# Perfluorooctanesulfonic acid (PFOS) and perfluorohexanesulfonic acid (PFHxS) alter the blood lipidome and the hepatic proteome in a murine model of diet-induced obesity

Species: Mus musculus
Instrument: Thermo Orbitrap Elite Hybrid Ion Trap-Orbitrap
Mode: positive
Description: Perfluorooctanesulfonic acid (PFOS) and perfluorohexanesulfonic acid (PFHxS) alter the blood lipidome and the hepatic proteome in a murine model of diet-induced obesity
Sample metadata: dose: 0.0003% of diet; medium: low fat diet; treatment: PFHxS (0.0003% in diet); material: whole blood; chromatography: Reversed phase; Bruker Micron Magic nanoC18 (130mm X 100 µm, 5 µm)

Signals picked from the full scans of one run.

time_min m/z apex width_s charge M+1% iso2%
50.53 945.197 6.6e4 27 1 86 70
50.53 711.110 6.3e4 42 1 65 46
50.53 492.052 6.2e4 130 - - -
50.53 911.214 5.8e4 27 1 85 41
50.53 914.193 5.7e4 23 1 55 51
50.53 727.143 5.4e4 19 - - -
50.53 913.192 5.0e4 23 - - -
50.53 1259.325 4.5e4 83 - - -
50.53 728.143 4.4e4 23 - - -
50.53 507.084 4.3e4 27 - - -
50.53 1225.299 4.3e4 31 1 110 98
50.53 623.039 4.0e4 91 1 55 49
50.53 949.196 3.7e4 23 1 69 -
50.53 970.244 3.6e4 91 - - -
50.53 1190.302 3.6e4 75 - - -
50.53 1022.238 3.3e4 19 1 51 -
50.53 433.046 2.9e4 80 - - -
50.53 990.190 2.8e4 31 1 69 -
50.53 603.140 2.7e4 23 - - -
50.53 988.213 2.7e4 27 - - -
50.53 967.292 2.5e4 36 - - -
50.53 1095.255 2.5e4 23 1 95 89
50.53 785.130 2.5e4 19 - - -
50.53 989.190 2.5e4 23 - - -
50.53 697.059 2.2e4 23 - - -
50.53 593.597 2.2e4 38 - - -
50.53 652.193 1.9e4 31 - - -
50.53 1054.295 1.9e4 40 1 100 -
50.53 1025.216 1.8e4 63 - - -
50.53 1023.216 1.7e4 63 - - -
50.53 764.178 1.7e4 31 - - -
50.53 836.198 1.6e4 23 - - -
50.53 987.211 1.5e4 74 - - -
50.53 491.035 1.5e4 51 - - -
50.53 549.058 1.3e4 47 - - -
50.60 929.224 9.1e6 35 1 88 77
50.60 467.102 5.4e6 83 1 38 19
50.60 519.139 2.5e6 27 1 34 17
50.60 615.139 1.6e6 27 1 42 23
50.60 998.287 5.1e5 23 1 84 70
